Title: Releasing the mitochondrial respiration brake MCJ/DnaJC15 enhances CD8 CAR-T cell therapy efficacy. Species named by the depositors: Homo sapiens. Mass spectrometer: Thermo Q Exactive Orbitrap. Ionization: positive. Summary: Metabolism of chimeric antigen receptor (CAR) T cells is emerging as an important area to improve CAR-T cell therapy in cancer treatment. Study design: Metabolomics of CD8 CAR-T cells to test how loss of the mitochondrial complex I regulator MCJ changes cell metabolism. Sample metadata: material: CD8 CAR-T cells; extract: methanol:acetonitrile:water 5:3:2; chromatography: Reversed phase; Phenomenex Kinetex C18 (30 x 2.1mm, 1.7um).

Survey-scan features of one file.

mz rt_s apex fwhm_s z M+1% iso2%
399.004 34 2.2e5 1 - - -
385.219 34 2.0e5 1 - - -
135.080 34 1.7e5 2 - - -
344.207 34 1.7e5 1 - - -
174.091 34 1.4e5 2 - - -
247.107 34 5.3e7 1 1 14 1
353.116 34 2.5e7 1 1 17 4
292.165 34 3.2e6 1 1 17 -
160.043 34 2.1e6 2 1 6 4
375.098 34 1.9e6 1 1 15 -
342.054 34 1.0e6 1 1 18 -
291.072 34 7.8e5 1 - - -
298.064 34 6.9e5 1 - - -
337.004 34 3.7e5 1 - - -
285.063 34 3.3e5 1 - - -
369.014 34 3.1e5 1 - - -
347.033 34 2.8e5 1 - - -
363.046 34 2.1e5 1 - - -
326.081 34 2.1e5 1 - - -
113.060 34 1.9e5 1 - - -
404.073 34 1.9e5 1 - - -
342.264 35 2.4e6 1 - - -
176.071 35 1.5e6 1 - - -
137.988 35 3.6e5 8 - - -
109.101 35 2.7e5 2 - - -
114.037 35 1.8e5 2 - - -
217.107 35 1.8e6 1 - - -
239.089 35 3.5e5 1 - - -
198.149 35 3.0e5 1 - - -
135.117 35 2.0e5 1 - - -
183.078 36 1.2e6 1 - - -
149.060 36 8.8e5 2 - - -
233.079 36 6.8e5 1 - - -
246.243 36 6.7e5 1 - - -
98.984 36 3.4e5 2 - - -
98.512 36 3.4e5 12 - - -
212.165 36 3.0e5 2 - - -
230.175 36 1.7e5 2 - - -
140.011 36 1.6e5 2 - - -
182.985 36 5.9e6 11 1 5 -
154.990 36 5.8e6 11 1 4 -
167.013 36 1.4e6 20 1 5 -
197.001 36 7.4e5 12 1 5 -
213.983 36 7.2e5 7 1 4 27
128.951 36 5.8e5 7 - - -
224.012 36 5.7e5 7 1 7 -
471.306 36 4.0e5 1 - - -
171.149 36 3.7e5 25 1 9 -
111.984 36 3.5e5 7 - - -
180.990 36 3.5e5 7 - - -
151.035 36 3.4e5 21 1 9 -
152.995 36 3.4e5 8 - - -
139.018 36 3.3e5 7 - - -
151.112 36 3.3e5 2 - - -
102.034 36 2.0e5 8 - - -
200.996 36 1.9e5 9 - - -
208.039 36 1.8e5 13 - - -
196.017 37 8.4e5 8 1 5 -
200.165 37 3.9e5 2 - - -
528.180 37 2.6e5 2 - - -
367.132 37 2.5e5 1 - - -
328.915 37 1.6e5 7 - - -
226.180 37 2.4e6 2 - - -
244.191 37 1.3e6 2 - - -
266.173 37 6.0e5 1 - - -
198.185 37 2.9e5 2 - - -
293.196 37 2.4e5 1 - - -
209.117 37 1.9e5 2 - - -
387.274 37 1.5e5 3 - - -
214.180 38 4.0e5 2 - - -
378.239 38 2.1e5 2 - - -
274.274 38 2.1e6 1 1 17 -
169.977 38 9.9e5 7 1 4 -
343.296 38 8.2e5 1 - - -
240.232 38 6.3e5 1 - - -
301.285 38 5.3e5 1 - - -
290.269 38 3.5e5 1 - - -
153.011 38 1.4e5 7 - - -
295.227 39 8.0e5 1 1 14 -
322.186 39 4.9e5 1 - - -
331.248 39 2.5e5 1 - - -
427.267 39 2.5e5 3 1 19 -
350.218 39 1.5e5 1 - - -
288.253 39 1.5e5 1 - - -
443.233 39 3.0e6 2 1 30 5
261.110 39 1.0e6 1 - - -
163.075 39 8.1e5 1 - - -
239.128 39 2.4e5 1 - - -
284.186 39 2.3e5 1 - - -
313.237 39 1.9e5 4 - - -
228.196 39 4.9e6 2 1 14 -
230.248 39 1.6e6 2 1 15 -
250.178 39 1.1e6 2 1 14 -
273.254 39 6.8e5 2 1 15 -
193.159 39 4.0e5 2 - - -
211.169 39 3.8e5 2 - - -
272.258 39 3.4e5 2 - - -
175.148 39 3.4e5 2 - - -
229.180 39 2.4e5 2 - - -
414.300 39 1.4e5 2 - - -
110.020 40 1.3e6 8 - - -
144.982 40 9.5e5 5 - - -
139.988 40 6.8e5 8 - - -
194.154 40 6.6e5 2 1 12 -
192.138 40 5.6e5 1 - - -
261.088 40 3.9e5 8 - - -
141.983 40 3.3e5 9 - - -
138.995 40 2.5e5 9 - - -
163.112 40 2.3e5 2 - - -
184.986 40 2.3e5 9 - - -
140.986 40 2.2e5 8 - - -
181.015 40 2.1e5 9 - - -
185.984 40 2.1e5 9 - - -
283.070 40 2.0e5 8 - - -
302.305 40 3.0e5 1 1 16 -
158.154 41 1.8e6 1 - - -
281.095 41 1.2e6 2 - - -
353.230 41 5.5e5 1 1 22 -
225.149 41 2.6e5 2 - - -
113.060 41 1.2e6 1 - - -
172.170 41 4.0e5 2 - - -
171.138 41 1.9e5 1 - - -
329.005 41 6.6e5 1 - - -
327.008 41 6.0e5 1 - - -
403.233 41 3.5e5 3 - - -
270.315 41 3.0e5 1 - - -
629.550 41 2.6e5 5 1 61 -
98.984 41 2.5e5 1 - - -
111.020 41 2.4e5 4 - - -
119.084 41 2.2e5 2 - - -
140.011 41 1.5e5 2 - - -
376.259 42 2.4e8 1 1 23 3
421.317 42 1.0e8 1 1 26 3
393.286 42 1.0e8 1 1 24 3
768.538 42 1.0e7 1 1 47 -
449.348 42 7.1e6 1 1 28 4
398.241 42 5.8e6 1 1 22 -
751.511 42 5.4e6 1 1 50 -
414.215 42 2.5e6 1 - - -
773.493 42 1.6e6 1 - - -
790.559 42 9.7e5 5 1 46 12
304.300 42 8.9e5 1 1 33 -
789.467 42 4.9e5 1 - - -
291.193 42 4.6e5 1 - - -
435.332 42 4.3e5 1 - - -
177.055 42 4.2e5 1 - - -
292.202 42 4.0e5 1 - - -
94.063 42 4.0e5 1 - - -
137.988 42 3.5e5 2 - - -
605.550 42 2.1e5 4 1 46 -
105.327 42 1.8e5 1 - - -
812.541 42 1.7e5 5 1 46 -
477.380 42 1.5e5 1 - - -
460.269 42 4.0e7 1 1 28 5
415.211 42 3.5e7 1 1 26 4
432.238 42 6.4e6 1 1 24 -
437.193 42 4.4e6 1 1 29 -
281.138 42 1.2e6 1 - - -
453.167 42 1.2e6 1 1 19 -
83.060 42 9.6e5 2 1 10 -
135.080 42 7.9e5 1 - - -
488.301 42 4.7e5 1 - - -
813.684 42 4.7e5 6 1 49 -
486.265 42 3.8e5 1 - - -
101.071 42 2.1e5 3 - - -
788.616 42 1.8e5 8 - - -
133.065 42 1.7e5 2 - - -
107.085 42 1.5e5 2 - - -
463.364 42 1.4e5 1 - - -
110.020 42 1.3e6 2 - - -
526.293 42 3.6e5 1 - - -
494.324 42 2.5e5 2 1 46 -
502.293 43 1.0e6 2 1 27 -
288.253 43 2.1e5 1 - - -
568.340 43 1.8e5 1 - - -
395.363 43 9.5e5 1 1 26 -
544.340 43 4.7e5 2 1 29 -
520.340 43 3.5e5 2 1 29 -
298.347 43 2.9e5 1 1 19 -
528.309 43 1.8e5 1 - - -
280.264 44 2.4e5 2 - - -
296.259 45 2.1e5 2 1 19 -
267.172 46 3.8e5 2 - - -
399.251 46 1.7e6 2 1 20 -
338.342 47 1.8e5 2 1 23 -
149.023 47 2.0e6 2 1 9 -
279.159 47 1.3e6 2 1 18 -
301.141 47 6.0e5 2 - - -
317.115 47 4.2e5 3 - - -
205.086 47 2.9e5 2 - - -
190.050 47 1.7e5 2 - - -
144.982 48 3.8e6 7 - - -
140.082 49 8.2e5 5 1 6 -
179.093 49 2.8e5 5 1 7 -
468.389 50 1.8e5 1 1 24 -
600.468 50 1.6e5 2 - - -
424.363 50 1.8e5 2 - - -
104.107 51 1.6e6 2 - - -
103.955 51 3.2e5 2 - - -
394.352 52 1.9e5 2 - - -
438.379 52 1.5e5 2 1 25 -
103.955 53 1.0e6 2 - - -
376.259 53 9.3e5 2 1 20 -
144.982 54 4.4e7 2 1 4 52
104.107 54 6.0e6 2 1 5 -
127.123 54 2.4e6 2 1 6 -
107.060 54 2.3e6 2 1 5 -
414.215 54 1.5e6 2 1 20 7
131.060 54 1.0e6 2 1 8 -
105.953 54 6.4e5 2 - - -
159.092 54 6.3e5 2 1 10 -
398.241 54 5.6e5 2 - - -
213.138 54 4.9e5 2 1 13 -
393.285 54 4.7e5 3 1 21 -
277.062 54 4.2e5 4 - - -
421.317 54 3.8e5 2 1 25 -
95.060 54 2.9e5 2 - - -
122.924 54 2.9e5 2 - - -
145.979 54 2.8e5 2 - - -
167.154 54 2.6e5 2 - - -
330.157 54 2.5e5 2 1 16 -
217.104 54 2.2e5 2 1 10 -
242.925 54 2.1e5 4 - - -
102.128 54 2.0e5 2 - - -
258.899 54 1.9e5 4 - - -
112.087 54 1.9e5 2 - - -
109.076 54 1.9e5 2 - - -
274.873 54 1.7e5 2 - - -
151.061 54 1.5e5 2 - - -
147.977 54 1.5e5 2 - - -
194.154 54 1.5e5 4 - - -
83.060 55 2.9e5 2 - - -
610.184 55 1.8e5 4 1 52 33
105.042 55 1.6e5 3 - - -
101.071 55 1.4e5 2 - - -
144.986 56 1.8e5 4 - - -
146.974 59 1.4e5 3 - - -
132.987 60 1.7e5 10 - - -
